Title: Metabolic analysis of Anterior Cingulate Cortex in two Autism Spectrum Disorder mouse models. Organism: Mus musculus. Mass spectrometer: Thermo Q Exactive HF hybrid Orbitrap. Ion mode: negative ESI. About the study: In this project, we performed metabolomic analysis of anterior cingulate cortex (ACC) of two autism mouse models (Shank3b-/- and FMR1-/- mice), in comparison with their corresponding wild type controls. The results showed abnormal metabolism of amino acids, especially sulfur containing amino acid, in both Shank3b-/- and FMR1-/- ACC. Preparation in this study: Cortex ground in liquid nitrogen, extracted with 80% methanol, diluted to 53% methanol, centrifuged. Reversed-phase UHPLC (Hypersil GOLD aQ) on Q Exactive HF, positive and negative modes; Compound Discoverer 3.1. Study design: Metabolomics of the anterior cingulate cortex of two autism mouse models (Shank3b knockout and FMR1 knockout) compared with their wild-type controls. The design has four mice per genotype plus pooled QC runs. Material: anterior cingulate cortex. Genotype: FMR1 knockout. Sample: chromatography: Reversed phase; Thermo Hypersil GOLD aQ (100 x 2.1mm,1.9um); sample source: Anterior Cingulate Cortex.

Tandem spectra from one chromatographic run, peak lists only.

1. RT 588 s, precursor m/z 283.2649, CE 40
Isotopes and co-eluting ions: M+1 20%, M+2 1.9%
mz 283.2650 intens 100 / mz 70.8153 intens 1

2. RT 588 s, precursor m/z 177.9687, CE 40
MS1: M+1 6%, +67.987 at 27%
mz 163.9197 intens 3 / mz 148.9041 intens 3 / mz 139.9815 intens 3 / mz 139.8257 intens 3 /
mz 99.1245 intens 3 / mz 90.9236 intens 5 / mz 59.0140 intens 100

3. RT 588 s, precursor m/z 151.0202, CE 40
mz 136.0167 intens 67 / mz 132.0135 intens 41 / mz 131.0145 intens 100 / mz 118.8998 intens 13 /
mz 60.0514 intens 9

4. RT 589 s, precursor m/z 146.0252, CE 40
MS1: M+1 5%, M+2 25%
mz 146.0250 intens 100 / mz 130.2934 intens 7 / mz 127.9719 intens 8 / mz 110.1412 intens 6 /
mz 108.4482 intens 7

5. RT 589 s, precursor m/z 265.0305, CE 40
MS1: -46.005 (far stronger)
mz 265.0290 intens 25 / mz 233.9914 intens 22 / mz 220.9026 intens 19 / mz 142.9255 intens 93 /
mz 133.0096 intens 100 / mz 131.0127 intens 28 / mz 114.9298 intens 18 / mz 108.1243 intens 20

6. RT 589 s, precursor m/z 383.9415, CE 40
mz 353.0987 intens 27 / mz 235.9744 intens 62 / mz 114.2607 intens 23 / mz 59.0141 intens 100

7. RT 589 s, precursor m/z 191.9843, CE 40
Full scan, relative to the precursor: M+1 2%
mz 142.9644 intens 2 / mz 107.9265 intens 6 / mz 101.1374 intens 3 / mz 59.0140 intens 100 /
mz 53.9431 intens 3

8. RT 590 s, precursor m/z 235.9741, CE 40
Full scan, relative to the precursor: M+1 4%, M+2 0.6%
mz 235.9741 intens 5 / mz 208.9508 intens 3 / mz 191.9846 intens 7 / mz 59.0140 intens 100

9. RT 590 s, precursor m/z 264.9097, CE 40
mz 264.9105 intens 50 / mz 223.9358 intens 17 / mz 221.0236 intens 23 / mz 220.9029 intens 15 /
mz 142.9252 intens 49 / mz 133.0093 intens 100 / mz 131.0136 intens 15

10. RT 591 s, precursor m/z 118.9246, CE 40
mz 118.9247 intens 100 / mz 101.9307 intens 1 / mz 101.9244 intens 6 / mz 99.9260 intens 2

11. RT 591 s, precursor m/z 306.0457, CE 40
mz 288.0347 intens 72 / mz 175.0216 intens 65 / mz 174.0246 intens 100 / mz 80.9670 intens 47

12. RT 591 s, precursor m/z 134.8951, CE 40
mz 134.8950 intens 100 / mz 99.9262 intens 6

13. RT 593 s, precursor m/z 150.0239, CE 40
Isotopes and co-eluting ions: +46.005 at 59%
mz 136.0167 intens 21 / mz 131.0142 intens 37 / mz 130.0177 intens 100 / mz 118.8999 intens 20 /
mz 110.9239 intens 16 / mz 74.0478 intens 16

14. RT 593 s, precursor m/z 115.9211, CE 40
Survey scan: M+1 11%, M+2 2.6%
mz 115.9210 intens 100 / mz 100.9263 intens 1 / mz 99.9260 intens 40

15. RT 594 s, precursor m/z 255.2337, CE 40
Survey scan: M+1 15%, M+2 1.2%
mz 255.3184 intens 1 / mz 255.2338 intens 100 / mz 255.1678 intens 1

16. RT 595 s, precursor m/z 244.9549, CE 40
mz 244.9552 intens 48 / mz 142.9253 intens 100 / mz 72.0887 intens 3 / mz 56.0283 intens 3

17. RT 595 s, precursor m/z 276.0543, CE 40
mz 276.0540 intens 62 / mz 145.0294 intens 40 / mz 144.0332 intens 36 / mz 131.0139 intens 100 /
mz 130.0178 intens 82 / mz 90.9235 intens 29 / mz 57.9599 intens 32

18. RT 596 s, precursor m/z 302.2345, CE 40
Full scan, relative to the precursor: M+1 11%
mz 302.2346 intens 100 / mz 286.5282 intens 22 / mz 187.3629 intens 28 / mz 105.9463 intens 16 /
mz 105.8983 intens 17 / mz 83.1708 intens 19

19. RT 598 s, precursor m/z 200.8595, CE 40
mz 200.8596 intens 74 / mz 100.9263 intens 4 / mz 99.9261 intens 100 / mz 59.0140 intens 8

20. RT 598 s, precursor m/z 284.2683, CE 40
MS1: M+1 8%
mz 284.2683 intens 100 / mz 274.6168 intens 2 / mz 248.9413 intens 2 / mz 199.5809 intens 2 /
mz 147.3038 intens 2 / mz 66.7643 intens 2 / mz 60.2522 intens 2 / mz 53.7998 intens 2

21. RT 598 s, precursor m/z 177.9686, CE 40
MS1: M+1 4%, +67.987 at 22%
mz 165.8846 intens 3 / mz 139.8181 intens 3 / mz 108.9242 intens 4 / mz 81.0284 intens 3 /
mz 59.0140 intens 100

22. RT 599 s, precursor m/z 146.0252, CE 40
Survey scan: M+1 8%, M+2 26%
mz 146.0254 intens 100 / mz 124.0996 intens 7 / mz 122.5206 intens 6 / mz 121.3685 intens 6 /
mz 86.0037 intens 6 / mz 69.4729 intens 6 / mz 68.3961 intens 7 / mz 63.7340 intens 6 /
mz 62.8633 intens 6 / mz 52.4301 intens 5

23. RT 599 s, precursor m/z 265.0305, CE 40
mz 265.0320 intens 43 / mz 195.8673 intens 19 / mz 142.9255 intens 70 / mz 133.0092 intens 100 /
mz 53.0782 intens 21

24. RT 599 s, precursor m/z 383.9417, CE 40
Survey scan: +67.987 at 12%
mz 304.1561 intens 15 / mz 302.2791 intens 26 / mz 235.9722 intens 28 / mz 207.9809 intens 23 /
mz 191.9851 intens 16 / mz 176.1857 intens 17 / mz 73.0733 intens 18 / mz 59.0140 intens 100

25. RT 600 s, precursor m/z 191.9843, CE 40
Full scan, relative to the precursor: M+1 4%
mz 129.9037 intens 3 / mz 117.3014 intens 2 / mz 107.9268 intens 9 / mz 77.5567 intens 3 /
mz 76.1542 intens 2 / mz 75.2634 intens 2 / mz 59.0140 intens 100

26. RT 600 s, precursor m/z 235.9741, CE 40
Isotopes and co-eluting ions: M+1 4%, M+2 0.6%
mz 235.9739 intens 4 / mz 208.9507 intens 3 / mz 191.9846 intens 8 / mz 59.0140 intens 100

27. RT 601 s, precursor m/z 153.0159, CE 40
mz 153.0161 intens 25 / mz 147.7673 intens 6 / mz 133.0097 intens 100 / mz 87.5536 intens 6 /
mz 77.2763 intens 6 / mz 71.9602 intens 7 / mz 68.8034 intens 6

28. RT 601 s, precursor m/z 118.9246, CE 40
mz 118.9246 intens 100 / mz 101.9306 intens 1 / mz 101.9244 intens 6 / mz 99.9262 intens 2 /
mz 63.9068 intens 1

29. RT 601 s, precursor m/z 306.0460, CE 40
mz 302.2868 intens 48 / mz 288.0338 intens 85 / mz 175.0211 intens 100 / mz 174.0240 intens 98 /
mz 98.9076 intens 34

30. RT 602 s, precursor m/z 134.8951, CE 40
mz 134.8950 intens 100 / mz 117.9193 intens 1 / mz 99.9262 intens 5 / mz 98.0034 intens 1

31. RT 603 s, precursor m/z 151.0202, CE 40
mz 136.0171 intens 39 / mz 132.0134 intens 33 / mz 131.0144 intens 100 / mz 129.8936 intens 9 /
mz 126.8668 intens 9 / mz 118.9006 intens 18 / mz 98.0264 intens 8 / mz 88.0872 intens 9

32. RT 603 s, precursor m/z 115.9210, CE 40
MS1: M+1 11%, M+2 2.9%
mz 115.9210 intens 100 / mz 100.9263 intens 1 / mz 99.9261 intens 40

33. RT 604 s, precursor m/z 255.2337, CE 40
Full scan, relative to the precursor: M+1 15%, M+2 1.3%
mz 255.3151 intens 1 / mz 255.2336 intens 100 / mz 255.1689 intens 1

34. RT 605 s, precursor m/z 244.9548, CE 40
mz 244.9555 intens 55 / mz 226.8548 intens 3 / mz 143.9253 intens 9 / mz 142.9252 intens 100 /
mz 136.9681 intens 3

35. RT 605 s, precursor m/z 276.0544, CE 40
mz 276.0554 intens 54 / mz 232.0475 intens 32 / mz 145.0297 intens 46 / mz 144.0329 intens 50 /
mz 131.0139 intens 100 / mz 130.0172 intens 88 / mz 74.0589 intens 27 / mz 73.9370 intens 30 /
mz 72.8839 intens 33

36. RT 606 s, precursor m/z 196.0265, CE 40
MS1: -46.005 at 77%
mz 178.0150 intens 53 / mz 176.0207 intens 46 / mz 133.0100 intens 53 / mz 132.0134 intens 100 /
mz 129.9024 intens 42 / mz 64.0419 intens 35

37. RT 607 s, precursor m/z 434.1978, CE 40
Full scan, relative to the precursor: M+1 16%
mz 425.5156 intens 65 / mz 376.3403 intens 64 / mz 319.1860 intens 52 / mz 254.0782 intens 70 /
mz 143.0468 intens 100

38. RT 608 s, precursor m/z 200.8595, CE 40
mz 200.8596 intens 69 / mz 100.9262 intens 4 / mz 99.9261 intens 100 / mz 59.0140 intens 7

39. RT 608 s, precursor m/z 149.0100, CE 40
mz 149.0096 intens 100 / mz 145.2853 intens 23 / mz 101.1339 intens 21 / mz 91.1335 intens 18 /
mz 87.6337 intens 15 / mz 87.1787 intens 18 / mz 78.3297 intens 16 / mz 75.4872 intens 17 /
mz 74.9912 intens 36 / mz 50.7180 intens 21

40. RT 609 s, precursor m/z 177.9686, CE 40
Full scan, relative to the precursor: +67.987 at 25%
mz 140.0341 intens 4 / mz 61.7571 intens 3 / mz 59.0140 intens 100

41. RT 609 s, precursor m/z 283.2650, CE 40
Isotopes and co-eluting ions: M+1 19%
mz 283.3387 intens 1 / mz 283.3223 intens 1 / mz 283.2650 intens 100 / mz 283.1857 intens 1 /
mz 283.1770 intens 1

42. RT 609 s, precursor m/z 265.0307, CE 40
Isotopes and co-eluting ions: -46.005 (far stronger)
mz 265.0321 intens 34 / mz 219.1509 intens 13 / mz 183.8711 intens 14 / mz 146.1021 intens 14 /
mz 142.9255 intens 58 / mz 133.0097 intens 100 / mz 131.0136 intens 24

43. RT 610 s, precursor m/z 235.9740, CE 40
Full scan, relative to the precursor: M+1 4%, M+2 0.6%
mz 235.9740 intens 4 / mz 208.9509 intens 3 / mz 191.9843 intens 8 / mz 59.0140 intens 100

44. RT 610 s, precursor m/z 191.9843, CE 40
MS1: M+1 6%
mz 172.9495 intens 2 / mz 107.9265 intens 4 / mz 59.0140 intens 100 / mz 52.0149 intens 3

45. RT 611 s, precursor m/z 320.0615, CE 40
mz 145.1886 intens 98 / mz 106.8616 intens 95 / mz 97.8487 intens 100 / mz 66.8322 intens 86 /
mz 60.7332 intens 85 / mz 50.5776 intens 81

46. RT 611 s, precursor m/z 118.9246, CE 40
mz 118.9247 intens 100 / mz 101.9310 intens 1 / mz 101.9244 intens 6 / mz 99.9258 intens 2 /
mz 98.8642 intens 1 / mz 51.9733 intens 1

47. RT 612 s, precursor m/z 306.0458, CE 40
mz 302.2902 intens 51 / mz 288.0347 intens 100 / mz 244.2512 intens 35 / mz 191.8173 intens 34 /
mz 179.8933 intens 32 / mz 175.0214 intens 78 / mz 174.0249 intens 90 / mz 84.8735 intens 32

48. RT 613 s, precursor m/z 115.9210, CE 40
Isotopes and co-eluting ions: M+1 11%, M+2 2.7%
mz 115.9210 intens 100 / mz 100.9263 intens 1 / mz 99.9261 intens 41

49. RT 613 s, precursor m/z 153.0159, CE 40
mz 153.0163 intens 16 / mz 133.0097 intens 100 / mz 111.9870 intens 5 / mz 76.8670 intens 5 /
mz 61.1916 intens 5 / mz 59.1035 intens 5

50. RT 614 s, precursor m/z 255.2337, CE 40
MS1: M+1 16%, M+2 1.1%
mz 255.3166 intens 1 / mz 255.2338 intens 100 / mz 255.1701 intens 1

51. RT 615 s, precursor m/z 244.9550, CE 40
mz 244.9551 intens 48 / mz 172.9441 intens 3 / mz 143.9260 intens 10 / mz 142.9251 intens 100 /
mz 101.1326 intens 2 / mz 64.9136 intens 2

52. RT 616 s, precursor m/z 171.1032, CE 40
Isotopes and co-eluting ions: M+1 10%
mz 171.1031 intens 100 / mz 127.1134 intens 9

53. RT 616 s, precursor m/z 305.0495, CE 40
mz 287.0386 intens 100 / mz 209.4591 intens 34 / mz 174.0251 intens 79 / mz 145.2176 intens 35 /
mz 129.9055 intens 39 / mz 54.5622 intens 34 / mz 54.2265 intens 31

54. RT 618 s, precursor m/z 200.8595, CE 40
mz 200.8598 intens 68 / mz 100.9261 intens 3 / mz 99.9261 intens 100 / mz 59.0140 intens 7

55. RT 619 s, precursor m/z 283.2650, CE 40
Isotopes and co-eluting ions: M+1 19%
mz 283.2650 intens 100 / mz 70.8155 intens 1

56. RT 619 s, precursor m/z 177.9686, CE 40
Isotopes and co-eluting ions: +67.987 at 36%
mz 151.9533 intens 4 / mz 91.9314 intens 4 / mz 90.9238 intens 4 / mz 59.0140 intens 100

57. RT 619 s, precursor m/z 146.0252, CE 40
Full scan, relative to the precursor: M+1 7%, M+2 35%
mz 146.0249 intens 100 / mz 59.3819 intens 9

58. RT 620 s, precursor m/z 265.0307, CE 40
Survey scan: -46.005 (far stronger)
mz 265.0345 intens 29 / mz 248.0320 intens 13 / mz 221.0242 intens 17 / mz 220.9026 intens 15 /
mz 168.1785 intens 14 / mz 146.8409 intens 13 / mz 142.9257 intens 47 / mz 133.0092 intens 100 /
mz 131.0144 intens 20

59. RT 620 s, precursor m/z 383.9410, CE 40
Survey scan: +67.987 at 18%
mz 288.7408 intens 21 / mz 235.9748 intens 45 / mz 207.9801 intens 23 / mz 99.0153 intens 19 /
mz 59.0141 intens 100

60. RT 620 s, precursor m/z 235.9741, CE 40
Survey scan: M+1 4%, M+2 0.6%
mz 235.9740 intens 5 / mz 208.9508 intens 3 / mz 191.9845 intens 7 / mz 59.0140 intens 100

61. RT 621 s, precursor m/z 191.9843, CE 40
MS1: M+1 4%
mz 160.7076 intens 2 / mz 142.5213 intens 3 / mz 124.6071 intens 2 / mz 124.2139 intens 2 /
mz 107.9263 intens 4 / mz 59.0141 intens 100

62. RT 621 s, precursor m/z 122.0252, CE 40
mz 122.0253 intens 97 / mz 101.1323 intens 15 / mz 96.9886 intens 12 / mz 94.0302 intens 100 /
mz 66.0350 intens 44

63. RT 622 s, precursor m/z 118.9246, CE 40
mz 118.9246 intens 100 / mz 101.9308 intens 1 / mz 101.9243 intens 4 / mz 101.1207 intens 1 /
mz 99.9262 intens 2

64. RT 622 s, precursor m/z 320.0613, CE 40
mz 170.2343 intens 67 / mz 136.8295 intens 71 / mz 101.6730 intens 65 / mz 101.1316 intens 100 /
mz 70.8279 intens 66 / mz 69.1631 intens 75 / mz 55.1365 intens 80

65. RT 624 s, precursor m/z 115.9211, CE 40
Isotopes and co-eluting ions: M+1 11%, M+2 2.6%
mz 115.9210 intens 100 / mz 100.9263 intens 1 / mz 99.9261 intens 40

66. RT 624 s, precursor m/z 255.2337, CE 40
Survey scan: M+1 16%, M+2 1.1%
mz 255.3188 intens 1 / mz 255.2336 intens 100 / mz 255.1675 intens 1

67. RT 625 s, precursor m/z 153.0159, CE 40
mz 153.0163 intens 15 / mz 133.0096 intens 100 / mz 117.2756 intens 6 / mz 76.5628 intens 5 /
mz 75.8041 intens 5

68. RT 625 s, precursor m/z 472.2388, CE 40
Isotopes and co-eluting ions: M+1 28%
mz 256.0595 intens 92 / mz 202.9754 intens 100 / mz 105.0912 intens 87 / mz 53.9488 intens 78

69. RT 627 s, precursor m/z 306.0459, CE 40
mz 302.2951 intens 40 / mz 288.0346 intens 86 / mz 175.0211 intens 70 / mz 174.0244 intens 100

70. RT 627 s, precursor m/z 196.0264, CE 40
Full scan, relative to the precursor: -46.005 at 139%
mz 155.1632 intens 48 / mz 140.9486 intens 54 / mz 133.0105 intens 52 / mz 132.0134 intens 100

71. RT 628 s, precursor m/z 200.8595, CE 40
mz 200.8596 intens 69 / mz 100.9263 intens 4 / mz 99.9261 intens 100 / mz 59.0140 intens 7

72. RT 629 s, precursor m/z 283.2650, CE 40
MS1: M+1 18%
mz 283.2650 intens 100 / mz 70.8154 intens 1

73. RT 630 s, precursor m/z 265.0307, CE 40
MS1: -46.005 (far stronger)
mz 265.0309 intens 26 / mz 221.0242 intens 22 / mz 172.9545 intens 13 / mz 142.9255 intens 34 /
mz 133.0096 intens 100 / mz 131.0146 intens 25 / mz 104.9912 intens 10 / mz 101.1365 intens 13

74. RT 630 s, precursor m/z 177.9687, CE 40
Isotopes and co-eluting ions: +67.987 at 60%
mz 150.9347 intens 4 / mz 121.2433 intens 4 / mz 114.1703 intens 4 / mz 91.9316 intens 4 /
mz 59.0140 intens 100
